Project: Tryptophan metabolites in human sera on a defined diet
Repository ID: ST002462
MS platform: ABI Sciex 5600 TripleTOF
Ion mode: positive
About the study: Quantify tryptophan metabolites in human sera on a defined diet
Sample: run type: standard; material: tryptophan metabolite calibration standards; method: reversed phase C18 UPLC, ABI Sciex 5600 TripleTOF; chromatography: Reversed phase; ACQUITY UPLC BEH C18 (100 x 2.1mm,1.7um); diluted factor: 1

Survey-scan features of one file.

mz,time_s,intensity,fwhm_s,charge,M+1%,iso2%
253.173,536,1.2e2,23,-,-,-
207.972,536,1.1e2,41,-,-,-
193.112,536,1.1e2,23,-,-,-
275.195,536,1.1e2,21,-,-,-
225.938,536,9.6e1,37,-,-,-
131.131,536,9.0e1,53,-,-,-
96.053,536,8.6e1,34,-,-,-
86.103,536,7.7e1,34,-,-,-
127.088,536,7.2e1,39,-,-,-
145.049,536,5.9e1,25,-,-,-
149.075,536,5.8e1,39,-,-,-
215.150,541,1.8e2,32,-,-,-
186.007,541,1.8e2,23,-,-,-
252.131,541,1.4e2,28,-,-,-
173.999,541,1.4e2,21,-,-,-
235.123,541,1.2e2,18,-,-,-
245.885,541,1.1e2,46,-,-,-
215.996,541,1.1e2,21,-,-,-
229.244,541,1.0e2,32,-,-,-
172.881,541,9.7e1,23,-,-,-
154.103,541,9.2e1,14,-,-,-
215.116,541,8.4e1,23,-,-,-
295.190,541,8.4e1,16,-,-,-
189.887,541,7.6e1,37,-,-,-
313.181,543,2.3e2,30,-,-,-
179.126,543,1.2e2,25,-,-,-
172.115,543,8.9e1,28,-,-,-
259.918,545,2.3e2,14,-,-,-
241.279,545,2.2e2,9,-,-,-
194.140,545,2.1e2,30,-,-,-
270.311,545,2.0e2,32,-,-,-
341.137,545,1.9e2,25,-,-,-
200.188,545,1.8e2,11,-,-,-
212.907,545,1.7e2,23,-,-,-
172.011,545,1.7e2,143,-,-,-
84.953,545,1.6e2,11,-,-,-
144.011,545,1.6e2,14,-,-,-
169.109,545,1.5e2,28,-,-,-
123.093,545,1.4e2,25,-,-,-
139.976,545,1.4e2,30,-,-,-
